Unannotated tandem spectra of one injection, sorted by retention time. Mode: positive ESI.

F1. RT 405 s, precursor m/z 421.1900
421.185/100 403.172/32 385.163/20 357.171/23 343.152/23 325.144/22 297.149/21 283.134/20 165.055/25 119.086/21

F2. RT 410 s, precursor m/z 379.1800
362.165/55 361.165/100 343.154/59 319.155/58 315.159/90 301.143/73 283.133/56 255.138/65 183.117/54 119.085/55

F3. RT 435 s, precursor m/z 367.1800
367.176/100 349.165/68 289.143/60 145.101/58 133.101/64 123.081/61 119.086/61 109.065/74 107.086/62 81.070/73

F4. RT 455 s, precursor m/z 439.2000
135.080/72 133.101/82 131.086/79 121.101/84 119.086/94 109.065/77 107.086/84 105.070/68 95.086/98 81.070/100

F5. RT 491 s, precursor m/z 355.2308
355.232/100 133.101/21 121.101/25 109.101/25 107.086/24 95.086/35 93.070/25 81.070/32 81.034/32 79.054/19

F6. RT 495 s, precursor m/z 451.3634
135.081/75 121.101/89 119.085/100 109.101/73 109.065/94 107.086/78 105.070/75 95.085/83 93.070/75 81.070/75

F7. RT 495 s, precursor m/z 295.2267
295.225/100 277.216/29 235.133/55 217.122/29 217.042/38 207.102/27 135.080/33 133.101/33 95.086/28 81.070/29

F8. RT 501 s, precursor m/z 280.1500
220.060/100 219.057/48 202.050/9 201.046/5

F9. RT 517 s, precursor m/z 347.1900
347.185/100 329.175/30 287.164/21 283.169/19 269.154/20 201.128/19 159.117/37 135.081/19 121.101/28 95.086/19

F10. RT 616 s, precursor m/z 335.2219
335.219/78 303.195/89 195.123/51 137.060/69 133.086/46 107.086/32 95.086/49 89.060/100 85.101/35 81.070/57

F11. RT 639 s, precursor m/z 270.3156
270.315/35 214.159/100 212.144/10 172.112/6

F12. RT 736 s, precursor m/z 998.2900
429.090/26 371.101/20 359.029/84 355.070/100 299.062/78 285.010/73 225.043/21 167.056/32 149.045/13 91.057/89

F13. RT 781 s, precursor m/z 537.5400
537.536/6 519.496/7 299.305/21 282.279/100 281.295/28 281.266/8 280.263/7 263.256/69 262.253/62 94.065/10

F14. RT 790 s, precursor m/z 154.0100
130.989/26 130.978/52 113.964/23 112.967/100 101.011/60 99.006/32 90.001/65 89.951/21 89.002/19 84.960/78

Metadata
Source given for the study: environmental samples
MS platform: Q Exactive
Sample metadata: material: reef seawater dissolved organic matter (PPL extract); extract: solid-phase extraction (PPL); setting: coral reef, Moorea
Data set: Environmental Metabolomics from coral reef DOM from Moorea
